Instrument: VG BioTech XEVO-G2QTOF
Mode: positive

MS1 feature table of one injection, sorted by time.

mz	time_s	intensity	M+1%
182.961	366	1.7e2	-
485.243	366	1.5e2	-
209.153	366	1.4e2	-
112.519	366	1.2e2	-
128.951	366	2.1e2	-
158.001	366	2.0e2	-
184.984	367	2.1e2	-
182.986	367	1.5e2	-
156.965	367	1.2e2	-
171.148	367	1.9e2	-
169.124	367	1.9e2	-
128.948	367	1.8e2	-
265.178	367	1.2e2	-
479.368	367	1.2e2	-
184.990	367	1.8e2	-
130.965	367	2.3e2	-
171.992	367	1.5e2	-
169.980	368	2.6e2	-
139.987	368	1.3e2	-
128.952	368	1.9e2	-
163.034	368	1.7e2	-
532.314	368	1.3e2	-
90.502	368	1.2e2	-
188.957	368	1.6e2	-
123.081	368	1.5e2	-
153.124	368	1.4e2	-
141.981	368	1.3e2	-
471.269	368	1.2e2	-
283.167	368	3.5e2	-
186.956	368	2.4e2	-
504.299	368	2.2e2	-
135.117	368	1.5e2	-
90.506	369	2.4e2	-
153.130	369	2.1e2	-
525.223	369	1.3e2	-
186.982	369	1.2e2	-
169.120	369	2.0e2	-
147.931	369	1.4e2	-
469.263	369	1.8e2	-
153.127	369	1.9e2	-
239.168	369	1.6e2	-
102.031	369	1.3e2	-
190.961	369	1.3e2	-
569.265	370	3.1e2	-
625.203	370	1.4e2	-
443.316	372	2.3e2	-
517.208	372	1.7e2	-
397.130	372	1.3e2	-
517.229	373	3.6e2	-
435.262	373	1.5e2	-
239.164	373	1.5e2	-
171.150	373	1.3e2	-
367.153	373	1.2e2	-
625.219	373	1.2e2	-
419.263	373	2.0e2	-
438.265	373	1.2e2	-
535.210	373	3.1e2	-
485.263	373	1.3e2	-
425.295	373	1.2e2	-
147.931	374	1.2e2	-
437.271	374	3.1e2	-
130.968	374	2.2e2	-
409.274	374	1.4e2	-
112.517	374	1.3e2	-
451.236	374	1.2e2	-
365.147	374	2.2e2	-
485.249	374	2.0e2	-
607.180	374	1.6e2	-
153.122	374	1.6e2	-
107.086	374	1.2e2	-
95.085	374	1.2e2	-
365.139	375	2.2e2	-
239.184	375	1.5e2	-
1059.537	375	1.5e2	50
568.218	375	1.2e2	-
586.275	375	3.7e2	-
614.288	375	3.0e2	-
1139.456	375	2.8e2	-
417.240	375	2.7e2	-
472.285	375	2.6e2	-
553.218	375	2.5e2	-
267.174	375	2.1e2	-
425.263	375	1.8e2	-
515.214	376	2.0e2	-
1055.489	377	1.4e2	-
425.270	377	1.2e2	-
533.227	377	2.5e2	-
171.093	377	1.3e2	-
553.230	377	2.1e2	-
142.119	377	1.4e2	-
451.250	377	1.2e2	-
184.987	378	2.3e2	-
596.322	378	1.3e2	-
505.195	378	2.1e2	-
549.213	378	3.6e2	-
153.129	378	1.7e2	-
151.074	378	1.3e2	-
111.521	379	2.8e2	-
197.155	379	1.5e2	-
154.992	379	1.2e2	-
